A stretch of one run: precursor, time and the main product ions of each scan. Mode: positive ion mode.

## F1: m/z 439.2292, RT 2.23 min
m/z | rel_int
85.0261 | 10
95.0860 | 12
115.0834 | 6
122.0275 | 7
143.0893 | 8
161.1292 | 7
173.0785 | 7
192.0559 | 10
193.0933 | 8
217.0827 | 8
239.0632 | 8
244.0524 | 8
256.0884 | 7
259.1659 | 15
279.1174 | 9
289.0464 | 8
299.1276 | 10
317.1273 | 17
342.0087 | 9
347.1056 | 9
350.8775 | 8
362.1189 | 9
374.6501 | 8
388.6742 | 7
411.1694 | 9
414.8231 | 8
437.0503 | 7
439.2303 | 100

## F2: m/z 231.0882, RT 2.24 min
m/z | rel_int
101.0586 | 47
109.0987 | 37
153.0658 | 47
158.0969 | 43
158.9955 | 88
169.1094 | 30
175.0319 | 28
175.0593 | 53
176.0459 | 32
176.9969 | 32
186.0701 | 53
191.0521 | 42
197.0294 | 37
203.0212 | 28
203.1836 | 37
208.0635 | 100
209.0615 | 57
214.0569 | 83
214.9529 | 43
215.0637 | 40
216.1075 | 48
218.1021 | 37
219.0632 | 45
222.2740 | 63
223.0058 | 32
227.0995 | 77
228.0305 | 42
231.0893 | 88

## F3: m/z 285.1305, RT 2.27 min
m/z | rel_int
97.0313 | 4
98.9551 | 3
116.9667 | 5
121.0300 | 5
160.0674 | 4
173.0146 | 3
186.9307 | 3
197.0255 | 4
198.0564 | 4
215.0607 | 3
220.0688 | 4
220.0891 | 3
223.0963 | 3
226.9246 | 5
227.0610 | 5
235.1662 | 4
236.0110 | 3
241.0403 | 3
241.0764 | 3
244.9411 | 3
250.0488 | 5
254.0517 | 3
257.0758 | 3
258.0678 | 5
262.0878 | 4
263.0948 | 3
267.0985 | 4
285.1321 | 100

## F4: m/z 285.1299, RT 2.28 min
m/z | rel_int
97.0614 | 16
123.0825 | 14
138.0571 | 12
147.0429 | 20
147.1111 | 13
171.0681 | 14
179.0232 | 12
182.9804 | 13
183.0460 | 12
185.0414 | 26
189.0619 | 14
194.0972 | 12
198.0539 | 20
203.0584 | 16
217.0128 | 12
218.0146 | 15
218.9971 | 13
225.0589 | 12
227.0471 | 13
228.0677 | 29
232.9685 | 15
243.0525 | 42
262.9574 | 12
265.9986 | 13
269.0840 | 14
272.0885 | 13
276.0937 | 12
285.1314 | 100

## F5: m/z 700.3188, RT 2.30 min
m/z | rel_int
121.0644 | 23
122.0633 | 11
127.0498 | 10
138.0878 | 14
163.0681 | 7
187.0590 | 7
197.1078 | 7
204.0602 | 7
204.0954 | 10
207.0686 | 13
213.1154 | 7
222.0275 | 8
351.1054 | 7
404.0258 | 11
461.1392 | 8
494.1705 | 8
512.1575 | 16
521.9304 | 7
530.1903 | 36
531.1859 | 16
548.9414 | 7
565.1552 | 7
606.1553 | 7
623.2351 | 8
635.1383 | 7
649.8539 | 8
651.2710 | 8
700.3185 | 100

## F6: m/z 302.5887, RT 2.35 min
m/z | rel_int
98.9746 | 35
105.0319 | 38
106.0382 | 40
145.0502 | 31
147.0293 | 23
156.0585 | 26
179.0265 | 24
188.1732 | 24
189.0055 | 30
200.0314 | 24
200.0508 | 25
219.0190 | 50
220.0498 | 33
220.2790 | 27
224.1068 | 99
225.1058 | 41
231.0701 | 42
237.0305 | 31
259.0704 | 28
259.0935 | 31
262.0562 | 33
271.0630 | 26
279.0397 | 100
280.0759 | 24
284.0681 | 52
286.1416 | 31
293.0958 | 25
298.0784 | 69

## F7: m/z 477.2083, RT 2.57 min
m/z | rel_int
115.0356 | 25
127.0202 | 9
127.0394 | 8
130.0470 | 8
133.0468 | 22
135.0791 | 16
137.1153 | 8
145.0511 | 10
161.0919 | 8
163.0563 | 9
165.1020 | 70
183.1119 | 100
184.1192 | 14
196.0701 | 8
221.0910 | 9
223.0627 | 12
279.1214 | 10
321.1173 | 14
323.1257 | 8
345.1662 | 24
373.6622 | 9
418.4800 | 8
428.1790 | 9
428.2053 | 10
470.1008 | 9
474.2147 | 13
475.2101 | 18
477.2031 | 45

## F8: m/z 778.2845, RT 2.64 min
m/z | rel_int
143.0338 | 6
145.0302 | 7
145.0607 | 18
177.0318 | 9
179.0458 | 9
219.0408 | 9
233.0315 | 8
237.0573 | 6
261.1674 | 6
274.1033 | 9
292.0722 | 6
375.1847 | 8
377.1639 | 6
413.1947 | 11
449.1400 | 8
528.2058 | 12
529.2122 | 7
546.2126 | 10
547.2162 | 7
587.2490 | 8
605.2458 | 11
632.2582 | 8
649.2463 | 24
650.2428 | 13
689.7070 | 6
761.6760 | 6
775.3086 | 8
778.2818 | 100

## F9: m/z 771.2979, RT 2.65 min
m/z | rel_int
105.0343 | 5
121.0646 | 14
127.0376 | 2
138.0920 | 5
145.0468 | 2
160.0782 | 1
180.0655 | 1
180.1020 | 2
213.0361 | 2
224.1063 | 43
225.1103 | 3
234.1100 | 2
242.1155 | 2
476.1552 | 5
477.1524 | 3
494.1636 | 4
495.1633 | 2
512.1224 | 2
512.1762 | 10
513.1865 | 3
514.1964 | 1
530.1877 | 23
531.1919 | 9
532.1943 | 2
548.1681 | 2
548.1962 | 3
768.2811 | 2
771.2977 | 100

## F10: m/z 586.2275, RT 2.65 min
m/z | rel_int
147.0401 | 10
162.1400 | 7
175.0179 | 9
200.1085 | 17
207.0648 | 33
216.0393 | 9
218.1166 | 32
219.1137 | 9
220.1132 | 8
224.0909 | 8
228.1030 | 10
260.1276 | 6
337.1111 | 12
347.1062 | 7
348.9135 | 7
362.0762 | 8
364.1841 | 6
380.1651 | 36
381.1430 | 10
400.4390 | 7
420.1309 | 7
439.0478 | 8
460.0084 | 7
479.2006 | 7
520.1628 | 7
574.9103 | 7
584.1714 | 8
586.2248 | 100

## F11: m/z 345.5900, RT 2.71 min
m/z | rel_int
105.0316 | 92
106.0440 | 19
110.9814 | 21
145.0976 | 15
158.9941 | 28
163.0345 | 16
177.0882 | 17
200.9723 | 16
211.1404 | 15
214.1264 | 15
219.0201 | 30
224.1066 | 100
226.9812 | 15
237.0280 | 35
240.1225 | 14
249.2454 | 15
261.0312 | 22
262.0076 | 19
264.0356 | 17
268.0229 | 17
269.0059 | 30
273.1302 | 18
279.0355 | 83
283.0410 | 24
291.1001 | 22
312.0977 | 15
316.1108 | 19
330.0541 | 19

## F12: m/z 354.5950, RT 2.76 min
m/z | rel_int
97.0267 | 17
109.0280 | 13
153.0181 | 65
163.0312 | 9
167.0249 | 10
176.0565 | 13
177.0570 | 37
179.0258 | 10
184.0083 | 10
185.0099 | 10
201.0037 | 9
203.0222 | 22
219.0171 | 15
237.0351 | 12
244.9929 | 10
252.0628 | 11
257.0802 | 10
261.0453 | 10
275.3383 | 10
301.0434 | 10
301.0735 | 17
303.0912 | 36
316.0358 | 16
325.0808 | 55
325.8212 | 11
334.0810 | 98
335.0789 | 17
343.0872 | 100

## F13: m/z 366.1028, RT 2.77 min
m/z | rel_int
85.0277 | 3
131.0033 | 5
145.0292 | 4
153.0177 | 28
154.0216 | 6
177.0556 | 19
178.0556 | 3
179.0321 | 5
185.0115 | 4
189.0010 | 3
203.0214 | 4
207.0654 | 10
219.0178 | 11
237.0278 | 11
252.0486 | 6
261.0522 | 6
269.0338 | 4
287.0424 | 3
301.0660 | 9
303.0867 | 42
304.0886 | 7
325.0746 | 55
333.0657 | 5
334.0820 | 52
335.0854 | 7
343.0852 | 100
344.0881 | 11
359.0399 | 4

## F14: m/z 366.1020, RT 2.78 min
m/z | rel_int
85.0274 | 7
112.9933 | 4
119.0472 | 5
124.9899 | 4
143.0016 | 5
147.0443 | 10
153.0190 | 21
161.0124 | 5
175.0389 | 33
177.0098 | 6
177.0544 | 14
179.0700 | 4
185.0113 | 5
203.0230 | 5
206.9969 | 4
207.0651 | 100
219.0219 | 6
237.0282 | 7
255.0366 | 4
269.0342 | 8
301.0711 | 7
303.0866 | 28
325.0778 | 25
334.0820 | 43
342.0802 | 5
343.0866 | 75
351.1060 | 15
359.0457 | 6

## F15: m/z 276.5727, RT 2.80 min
m/z | rel_int
98.9798 | 10
119.0491 | 28
124.9853 | 11
143.0024 | 10
147.0439 | 26
149.0246 | 11
161.0130 | 22
173.0810 | 18
175.0378 | 65
179.0226 | 17
203.0220 | 60
203.0662 | 17
204.0194 | 17
207.0631 | 100
208.0751 | 14
216.9384 | 10
219.0128 | 11
219.0514 | 10
221.0308 | 17
222.0467 | 61
231.0528 | 22
234.9046 | 10
234.9496 | 26
235.9522 | 13
247.0986 | 10
252.9654 | 22
256.0567 | 70
265.0666 | 38

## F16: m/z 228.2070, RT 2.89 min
m/z | rel_int
79.0471 | 12
109.0212 | 13
110.9777 | 13
128.0554 | 12
131.0483 | 32
142.9849 | 14
145.0626 | 31
155.0666 | 12
157.0680 | 14
158.0727 | 12
159.0218 | 14
159.0439 | 21
159.1155 | 14
173.1065 | 17
175.0415 | 96
178.9698 | 15
183.1511 | 20
186.0623 | 15
186.9582 | 14
187.0154 | 21
187.0387 | 52
199.0398 | 16
200.0467 | 15
201.0946 | 20
211.0726 | 23
212.1115 | 12
213.0547 | 100
214.0593 | 49

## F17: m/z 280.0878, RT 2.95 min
m/z | rel_int
103.9805 | 9
129.0441 | 9
148.0860 | 14
161.1327 | 10
163.0302 | 18
170.0423 | 14
171.0211 | 16
175.0300 | 13
192.1360 | 12
198.9595 | 10
203.0691 | 12
209.0497 | 8
214.0533 | 10
219.0128 | 10
237.0262 | 17
241.9194 | 10
243.0174 | 12
243.0626 | 9
245.1272 | 15
248.0436 | 8
252.0810 | 21
254.9678 | 15
260.0785 | 12
260.9460 | 14
261.0830 | 18
272.0464 | 9
276.0472 | 10
280.0897 | 100

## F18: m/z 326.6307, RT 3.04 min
m/z | rel_int
97.0271 | 25
97.9908 | 17
131.0845 | 15
145.0991 | 26
171.1214 | 18
174.0646 | 17
176.0611 | 16
194.0750 | 17
205.0706 | 15
212.0997 | 27
218.0908 | 15
219.0844 | 27
220.0801 | 18
221.0961 | 34
225.0898 | 15
234.0885 | 80
239.0534 | 17
241.0849 | 21
243.0960 | 56
245.0490 | 18
251.0948 | 16
252.1024 | 38
253.0331 | 17
256.0868 | 17
265.0958 | 100
274.0970 | 55
285.1166 | 18
297.1148 | 15

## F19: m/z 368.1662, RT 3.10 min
m/z | rel_int
91.0445 | 7
98.9742 | 7
108.0496 | 10
121.0980 | 17
138.0447 | 7
146.1033 | 7
159.0453 | 7
163.1124 | 9
170.0234 | 8
183.1302 | 10
190.9985 | 7
197.0551 | 7
199.0852 | 7
203.0571 | 8
235.0971 | 8
252.0801 | 8
259.0488 | 8
305.1334 | 10
323.1010 | 8
327.2725 | 8
337.0827 | 7
350.1572 | 44
350.6549 | 14
357.0643 | 8
359.1635 | 61
359.6626 | 23
366.1409 | 8
368.1663 | 100

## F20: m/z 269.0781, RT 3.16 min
m/z | rel_int
86.0976 | 9
123.0387 | 7
134.0604 | 4
136.1245 | 13
154.8479 | 10
165.1273 | 8
180.9382 | 11
181.1000 | 7
191.1409 | 11
203.0472 | 14
209.0267 | 4
210.0543 | 16
214.0382 | 7
224.0113 | 7
227.0563 | 12
247.1114 | 7
258.0759 | 8
262.9851 | 7
269.0773 | 100

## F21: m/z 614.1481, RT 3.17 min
m/z | rel_int
130.0536 | 11
145.0568 | 10
177.0333 | 52
185.0590 | 7
189.0559 | 11
201.0510 | 24
205.0635 | 11
207.0674 | 7
215.0477 | 7
231.0425 | 19
244.0424 | 6
247.0419 | 7
249.0423 | 34
250.0377 | 7
258.0334 | 18
267.0440 | 8
273.0553 | 100
274.0631 | 18
275.0522 | 11
289.0513 | 19
306.0755 | 15
330.1017 | 9
365.1295 | 8
451.0963 | 9
580.1427 | 31
596.1392 | 14
597.1367 | 8
614.1500 | 55

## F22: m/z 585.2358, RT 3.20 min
m/z | rel_int
133.1038 | 24
173.0940 | 31
183.1142 | 24
197.1413 | 19
213.0893 | 23
269.1507 | 19
274.0746 | 20
283.1959 | 21
295.1734 | 19
347.2206 | 33
357.2392 | 27
381.2424 | 44
397.2432 | 27
399.2550 | 40
409.2318 | 45
417.2634 | 23
423.2631 | 19
427.2531 | 96
428.2425 | 23
445.2528 | 100
446.2658 | 28
463.2687 | 70
464.2685 | 25
505.2752 | 69
506.2791 | 43
525.2181 | 31
543.2372 | 40
585.2288 | 46

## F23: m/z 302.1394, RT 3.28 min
m/z | rel_int
116.0443 | 8
145.0585 | 10
152.9515 | 10
158.9913 | 9
174.0529 | 26
176.9709 | 10
184.0707 | 12
201.0943 | 10
202.0850 | 15
210.0930 | 12
211.8196 | 11
218.0488 | 20
224.1010 | 29
230.9341 | 14
234.0729 | 33
235.9570 | 10
244.0820 | 9
247.0122 | 13
255.0894 | 10
259.0813 | 12
260.0576 | 13
268.9286 | 12
270.1175 | 32
273.0918 | 11
276.0723 | 11
285.1376 | 9
300.1409 | 9
302.1384 | 100

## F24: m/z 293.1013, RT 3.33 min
m/z | rel_int
131.0477 | 5
132.9831 | 7
134.0600 | 6
165.0530 | 6
166.0709 | 6
177.0880 | 5
193.0494 | 6
205.0498 | 23
207.1057 | 7
217.0499 | 10
218.0596 | 5
219.0256 | 5
219.0608 | 6
221.0448 | 32
230.0653 | 5
233.0338 | 8
233.0802 | 100
234.0814 | 12
238.0969 | 6
245.0396 | 5
251.0667 | 18
252.8589 | 7
260.9192 | 5
268.9913 | 5
270.0313 | 6
275.0925 | 29
284.0871 | 6
293.0980 | 73

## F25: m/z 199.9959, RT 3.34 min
m/z | rel_int
97.9938 | 11
105.9277 | 6
125.0001 | 12
135.1100 | 10
135.9461 | 7
156.9465 | 7
158.0021 | 45
158.9682 | 11
171.0363 | 10
172.9859 | 11
175.9734 | 16
176.0162 | 15
176.9460 | 7
176.9840 | 37
177.0520 | 12
178.9747 | 6
185.0294 | 14
193.9831 | 14
194.0540 | 11
194.9939 | 21
199.9943 | 100

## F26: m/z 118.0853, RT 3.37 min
m/z | rel_int
117.0314 | 7
117.0662 | 15
118.0848 | 100
118.1209 | 25

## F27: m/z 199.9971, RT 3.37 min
m/z | rel_int
84.9631 | 11
106.9904 | 9
116.9784 | 11
140.9563 | 7
146.9614 | 16
153.9659 | 16
157.9632 | 5
157.9998 | 10
167.0319 | 7
169.0585 | 12
174.9684 | 26
175.9771 | 24
176.0090 | 26
176.9813 | 28
183.0784 | 11
185.1862 | 12
194.9738 | 7
196.9450 | 8
199.9951 | 100

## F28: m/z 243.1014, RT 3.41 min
m/z | rel_int
84.9589 | 27
112.0373 | 30
127.0925 | 35
131.0391 | 19
145.0498 | 31
153.9039 | 22
159.0224 | 15
173.9197 | 19
175.1060 | 28
184.0830 | 18
187.0367 | 53
187.0775 | 34
187.1279 | 24
189.0547 | 100
195.0195 | 25
199.0395 | 19
201.0550 | 38
202.9513 | 36
203.0621 | 68
204.1021 | 26
206.9250 | 28
210.0781 | 41
212.0730 | 16
217.0619 | 30
219.0233 | 23
219.0802 | 43
229.0851 | 19
234.9521 | 22

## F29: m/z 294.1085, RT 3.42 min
m/z | rel_int
145.0566 | 7
148.0504 | 8
159.0810 | 7
161.1276 | 6
172.0825 | 9
189.0429 | 7
190.0528 | 8
207.0658 | 8
226.0814 | 6
230.9360 | 8
234.0095 | 10
234.9490 | 9
238.0412 | 9
251.0686 | 25
253.9517 | 7
256.1382 | 15
256.9801 | 11
260.9171 | 7
261.0937 | 10
262.0453 | 10
263.0946 | 8
264.0495 | 20
272.1116 | 14
273.0605 | 8
274.1358 | 13
278.1196 | 7
279.0948 | 7
294.1111 | 100

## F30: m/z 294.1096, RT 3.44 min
m/z | rel_int
148.0480 | 6
158.0285 | 4
165.0918 | 7
166.0783 | 4
178.9771 | 4
180.0466 | 14
181.0132 | 4
186.0327 | 4
187.0428 | 6
189.0498 | 5
202.0919 | 5
207.1879 | 5
219.0891 | 5
244.9057 | 5
250.1933 | 4
250.9444 | 4
251.1131 | 8
252.0645 | 4
255.0629 | 9
256.0588 | 5
264.0529 | 15
269.0730 | 4
273.0598 | 18
274.1501 | 7
275.0911 | 4
282.0600 | 8
292.1677 | 5
294.1093 | 100

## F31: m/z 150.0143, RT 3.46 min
m/z | rel_int
108.9874 | 10
122.0176 | 7
127.0034 | 9
128.0180 | 23
128.9871 | 9
131.0145 | 7
150.0152 | 100

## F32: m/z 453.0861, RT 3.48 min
m/z | rel_int
95.0140 | 2
125.0976 | 2
148.0461 | 2
175.0379 | 15
175.0752 | 2
176.0436 | 3
183.1149 | 1
187.0380 | 5
187.0707 | 2
193.1115 | 1
197.2207 | 2
203.0204 | 1
203.0704 | 100
204.0743 | 7
214.0981 | 1
218.0214 | 2
245.0463 | 1
245.0803 | 20
246.0846 | 6
263.2737 | 1
288.0850 | 3
289.0934 | 2
295.1668 | 2
346.7416 | 1
391.1067 | 2
437.2122 | 3
450.1397 | 2
453.0880 | 4

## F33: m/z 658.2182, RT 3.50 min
m/z | rel_int
145.0999 | 9
231.0979 | 11
239.0646 | 10
293.0720 | 10
293.1039 | 8
337.1061 | 19
347.1299 | 11
353.1257 | 10
371.1665 | 14
389.1669 | 15
390.1475 | 8
449.1643 | 11
467.1731 | 21
467.6626 | 9
468.1747 | 10
483.1942 | 10
485.1786 | 45
486.1928 | 13
487.1832 | 12
503.1857 | 24
522.1403 | 12
564.2189 | 8
589.2026 | 17
607.2028 | 18
620.2023 | 11
635.2000 | 100
636.2067 | 32
637.2032 | 9

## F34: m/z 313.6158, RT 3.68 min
m/z | rel_int
98.9742 | 60
145.0995 | 31
149.0592 | 100
162.0602 | 24
178.0597 | 24
180.9660 | 22
184.0833 | 22
193.0685 | 38
195.0942 | 25
198.0758 | 24
202.0547 | 23
206.0667 | 24
215.0849 | 30
229.0942 | 38
235.0968 | 26
241.0989 | 54
249.1130 | 22
249.1648 | 23
254.0957 | 29
259.1031 | 38
263.0887 | 35
268.1163 | 41
271.1124 | 32
272.0974 | 40
272.1334 | 24
273.0988 | 38
281.0754 | 25
290.9951 | 25

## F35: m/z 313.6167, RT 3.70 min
m/z | rel_int
98.9739 | 57
121.1052 | 33
134.9947 | 43
147.0788 | 21
149.0365 | 40
149.0577 | 100
150.0647 | 31
165.0577 | 21
176.0685 | 24
177.0693 | 23
183.0749 | 30
194.0790 | 25
200.0451 | 21
203.0616 | 30
211.0846 | 23
213.0473 | 22
213.0667 | 31
227.0806 | 22
228.0973 | 22
232.1022 | 21
233.0740 | 23
235.1039 | 21
238.1004 | 21
259.1066 | 29
263.0937 | 21
271.0705 | 21
271.1172 | 34
273.1638 | 21

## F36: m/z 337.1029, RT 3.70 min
m/z | rel_int
145.1023 | 7
157.0636 | 6
162.0061 | 6
179.0334 | 6
195.0663 | 6
230.9913 | 7
236.7552 | 6
264.1017 | 6
269.1197 | 6
273.0718 | 11
273.1120 | 7
278.9318 | 6
279.2049 | 5
280.9878 | 7
284.0393 | 6
285.1073 | 8
291.0845 | 10
292.8518 | 6
294.1262 | 5
294.9140 | 8
297.0158 | 6
305.1223 | 5
306.9042 | 7
308.8861 | 6
318.0845 | 7
330.9262 | 7
333.1326 | 6
337.1060 | 100

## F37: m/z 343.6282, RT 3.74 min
m/z | rel_int
98.9743 | 23
116.9874 | 14
158.0110 | 14
195.0168 | 32
203.1057 | 12
213.1663 | 11
224.0783 | 13
227.0998 | 21
229.1000 | 49
231.0918 | 15
238.1039 | 31
240.1850 | 11
241.0973 | 27
250.1056 | 57
254.0898 | 17
259.1090 | 100
263.0747 | 14
266.1175 | 17
268.1179 | 21
271.1200 | 38
272.0973 | 29
280.1158 | 36
281.0730 | 11
281.1076 | 14
289.1229 | 38
301.1306 | 16
302.1099 | 20
339.2370 | 16

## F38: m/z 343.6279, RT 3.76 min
m/z | rel_int
98.9746 | 40
116.9857 | 46
158.0101 | 22
173.1330 | 22
177.0068 | 27
179.0726 | 30
198.1051 | 21
207.0922 | 21
208.0781 | 19
215.0852 | 33
216.1075 | 20
226.0921 | 22
229.0947 | 60
231.0937 | 18
238.0878 | 19
238.1119 | 34
240.0842 | 19
241.0989 | 36
248.1039 | 22
250.0926 | 25
256.0969 | 24
259.1107 | 100
263.0898 | 28
267.1027 | 21
268.1187 | 47
271.1106 | 34
272.0953 | 56
284.1074 | 19

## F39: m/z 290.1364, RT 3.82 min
m/z | rel_int
130.0277 | 11
130.0673 | 16
132.0401 | 14
142.0625 | 22
144.0735 | 15
156.0811 | 16
166.0649 | 11
171.0709 | 11
188.0473 | 11
189.0868 | 11
200.1077 | 24
201.1135 | 34
203.0662 | 26
203.9195 | 15
214.1141 | 11
220.9309 | 13
224.1570 | 15
229.1401 | 11
230.0381 | 16
233.1054 | 15
243.0349 | 11
245.0807 | 100
246.0942 | 20
258.0437 | 22
270.1477 | 35
273.0575 | 15
276.9151 | 20
288.0880 | 21

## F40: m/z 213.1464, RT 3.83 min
m/z | rel_int
84.9601 | 10
96.9943 | 7
102.9682 | 3
125.9827 | 7
142.9907 | 15
143.9941 | 31
152.9341 | 6
152.9506 | 12
158.9936 | 7
162.9589 | 6
169.0675 | 4
172.9651 | 10
174.9727 | 8
180.0109 | 7
192.0360 | 7
195.0615 | 7
201.0541 | 5
207.1104 | 9
209.0589 | 5
213.1457 | 100

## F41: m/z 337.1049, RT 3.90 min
m/z | rel_int
137.0097 | 4
145.0499 | 3
189.0248 | 3
207.0627 | 4
215.0664 | 3
216.0930 | 5
219.1645 | 3
241.0928 | 4
245.0775 | 3
246.0704 | 3
264.1362 | 3
275.2021 | 4
277.8778 | 3
281.0091 | 4
281.0732 | 3
282.0972 | 9
290.1313 | 3
303.0959 | 4
306.1268 | 3
312.1219 | 4
312.9308 | 4
317.0193 | 7
318.9254 | 3
319.1614 | 3
319.2243 | 3
325.1056 | 6
328.1005 | 3
337.1031 | 100

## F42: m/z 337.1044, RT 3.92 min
m/z | rel_int
107.0398 | 4
128.0668 | 5
163.1764 | 4
172.0436 | 5
185.0464 | 3
202.0600 | 3
219.0579 | 4
220.0936 | 5
229.1015 | 3
243.1009 | 5
246.0841 | 5
259.7367 | 4
269.9215 | 3
274.0730 | 3
282.0901 | 14
285.0967 | 4
286.1395 | 6
286.8909 | 3
287.8851 | 3
294.8988 | 3
295.1798 | 3
297.1225 | 6
299.0938 | 4
306.0385 | 4
307.0835 | 4
310.1073 | 4
326.1009 | 3
337.1057 | 100

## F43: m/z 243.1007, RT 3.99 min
m/z | rel_int
115.0527 | 7
129.0636 | 6
131.0483 | 10
144.1049 | 6
167.0333 | 6
171.0834 | 6
176.0388 | 4
181.0658 | 4
185.0513 | 5
189.0563 | 39
190.0600 | 9
204.0613 | 4
211.0786 | 4
218.9427 | 6
221.9816 | 7
227.0647 | 6
227.1287 | 5
228.0804 | 5
230.1204 | 5
243.1034 | 100

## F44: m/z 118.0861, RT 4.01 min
m/z | rel_int
115.0035 | 10
118.0854 | 100

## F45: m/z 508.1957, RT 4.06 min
m/z | rel_int
99.0816 | 7
105.0321 | 48
106.0353 | 6
121.0651 | 29
123.0443 | 6
127.0368 | 6
137.0682 | 5
138.0899 | 52
177.0105 | 5
231.0683 | 12
239.0698 | 6
241.0786 | 8
249.0720 | 10
250.0776 | 8
251.1315 | 7
283.0943 | 7
284.0995 | 5
328.0522 | 5
328.8885 | 6
353.1064 | 7
361.0764 | 5
371.1096 | 10
372.1083 | 5
462.5674 | 5
472.3723 | 5
487.1227 | 5
492.1205 | 5
508.1985 | 100

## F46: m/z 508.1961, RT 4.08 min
m/z | rel_int
105.0338 | 100
106.0352 | 14
121.0654 | 52
138.0912 | 35
157.1040 | 16
220.1226 | 14
222.1905 | 16
227.0271 | 12
228.1013 | 16
232.0704 | 21
241.0894 | 28
245.0808 | 25
249.0791 | 58
255.0930 | 19
260.1079 | 12
261.1425 | 15
261.9160 | 13
283.1000 | 14
293.0414 | 14
299.0929 | 15
302.0847 | 14
330.8765 | 13
364.8606 | 16
370.8772 | 13
371.1078 | 49
457.0934 | 14
489.1529 | 14
508.1960 | 60

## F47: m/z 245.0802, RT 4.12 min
m/z | rel_int
115.0545 | 10
129.0659 | 10
131.0456 | 15
145.0624 | 7
153.0668 | 8
156.0551 | 7
171.0394 | 12
175.0255 | 11
185.0614 | 5
189.0723 | 13
190.0600 | 13
206.0324 | 10
214.0499 | 7
215.8875 | 10
216.0262 | 16
229.0856 | 13
230.0624 | 5
232.1769 | 11
233.0675 | 16
234.9492 | 9
235.1788 | 10
245.0770 | 100

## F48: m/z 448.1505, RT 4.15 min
m/z | rel_int
81.0349 | 7
145.0467 | 7
158.9957 | 10
170.9985 | 12
177.0067 | 8
189.0068 | 13
195.0166 | 8
196.0759 | 7
199.1107 | 8
201.0088 | 7
219.0158 | 22
224.0633 | 7
237.0262 | 18
261.0290 | 18
271.1976 | 7
279.0409 | 22
315.1156 | 17
333.1152 | 10
341.2223 | 7
362.0374 | 7
387.1335 | 11
396.1459 | 100
397.1506 | 7
405.1479 | 7
417.1432 | 16
418.1627 | 7
426.1520 | 60
426.6528 | 26

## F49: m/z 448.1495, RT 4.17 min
m/z | rel_int
98.9728 | 9
110.9778 | 7
145.0620 | 7
158.9951 | 11
159.0778 | 7
177.0517 | 8
183.1179 | 6
201.0072 | 10
227.1055 | 7
237.0267 | 8
279.0412 | 16
285.1232 | 8
310.1386 | 6
323.2012 | 8
324.1208 | 12
345.1290 | 7
351.1252 | 10
352.2002 | 11
396.1433 | 100
397.1428 | 11
405.1559 | 16
405.6522 | 8
406.0886 | 6
412.7282 | 9
417.1582 | 10
426.1543 | 53
426.6597 | 38
429.2374 | 6

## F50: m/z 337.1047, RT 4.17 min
m/z | rel_int
128.0487 | 7
140.9821 | 4
147.0229 | 3
159.0415 | 4
163.0520 | 5
175.1477 | 7
179.1494 | 4
190.0670 | 4
199.1389 | 4
201.1637 | 7
204.0252 | 4
206.0932 | 4
219.1752 | 15
226.0595 | 4
237.0108 | 6
252.0532 | 3
252.1034 | 3
259.0541 | 5
280.0986 | 4
282.0956 | 19
294.8997 | 4
294.9240 | 3
308.1748 | 6
314.8609 | 4
314.9275 | 4
318.1751 | 5
318.9283 | 9
337.1055 | 100

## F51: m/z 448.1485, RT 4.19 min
m/z | rel_int
145.0622 | 15
187.0993 | 24
201.0117 | 22
207.0202 | 15
219.0158 | 38
234.0892 | 15
237.0224 | 16
245.1402 | 44
279.0412 | 18
288.0833 | 14
309.1267 | 14
315.1120 | 35
316.1169 | 24
323.1615 | 15
324.1214 | 38
336.1259 | 26
348.8412 | 22
373.1874 | 16
387.1389 | 19
391.1537 | 18
395.1843 | 21
396.1400 | 100
398.1449 | 20
400.1422 | 16
426.1574 | 27
426.6654 | 25
446.1152 | 19
446.2840 | 14

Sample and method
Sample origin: Citrus sinensis
Mass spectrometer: maXis 4G
Preparation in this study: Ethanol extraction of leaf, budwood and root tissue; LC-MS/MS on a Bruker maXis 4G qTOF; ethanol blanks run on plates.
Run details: extract: ethanol; material: Roots; strain: Hamlin scion
Data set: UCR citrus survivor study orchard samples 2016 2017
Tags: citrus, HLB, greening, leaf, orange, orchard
